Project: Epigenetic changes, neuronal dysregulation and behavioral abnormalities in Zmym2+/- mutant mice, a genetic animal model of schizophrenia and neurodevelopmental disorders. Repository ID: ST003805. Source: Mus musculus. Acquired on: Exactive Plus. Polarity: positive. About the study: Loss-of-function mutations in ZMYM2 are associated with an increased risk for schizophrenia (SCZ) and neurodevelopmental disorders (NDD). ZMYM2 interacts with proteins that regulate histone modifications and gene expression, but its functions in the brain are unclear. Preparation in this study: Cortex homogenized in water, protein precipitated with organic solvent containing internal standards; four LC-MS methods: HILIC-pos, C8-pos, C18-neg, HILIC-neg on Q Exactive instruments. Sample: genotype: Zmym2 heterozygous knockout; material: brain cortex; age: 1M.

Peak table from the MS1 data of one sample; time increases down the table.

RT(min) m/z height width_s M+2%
10.91 685.611 8.4e4 6 -
10.93 647.559 1.1e5 12 -
10.94 703.623 1.2e5 4 -
10.94 687.626 9.1e4 5 -
10.95 698.666 8.6e4 5 -
10.96 900.742 3.6e5 4 22
10.96 645.579 1.7e5 6 -
10.96 1002.789 4.7e5 4 25
10.96 640.624 2.6e5 7 -
10.96 566.623 7.6e4 7 -
10.97 641.628 1.1e5 7 -
10.98 764.676 1.2e5 6 -
10.98 769.632 9.3e4 6 -
10.99 1076.805 1.5e5 5 28
10.99 688.589 7.3e4 7 -
11.00 757.632 8.0e4 7 -
11.00 1026.789 1.4e5 3 -
11.01 752.676 1.2e5 6 -
11.02 558.530 1.5e5 7 -
11.02 693.544 9.4e4 5 -
11.03 557.527 3.7e5 5 -
11.04 552.572 5.8e5 7 9
11.04 535.545 2.7e5 5 -
11.04 573.502 1.1e5 4 -
11.05 724.682 6.3e5 3 14
11.05 740.676 4.9e5 6 13
11.05 746.639 1.4e5 6 -
11.05 738.697 1.5e5 3 -
11.05 745.607 1.1e5 3 -
11.06 861.679 8.9e4 7 -
11.06 745.636 2.9e5 6 -
11.06 761.606 9.3e4 5 -
11.07 1052.804 2.5e5 6 26
11.08 1028.805 3.9e5 4 24
11.08 856.724 1.1e5 8 -
11.08 545.527 8.3e4 6 -
11.09 857.726 7.3e4 11 -
11.10 578.587 7.1e5 6 -
11.10 661.575 1.0e5 8 -
11.10 708.723 7.3e4 4 -
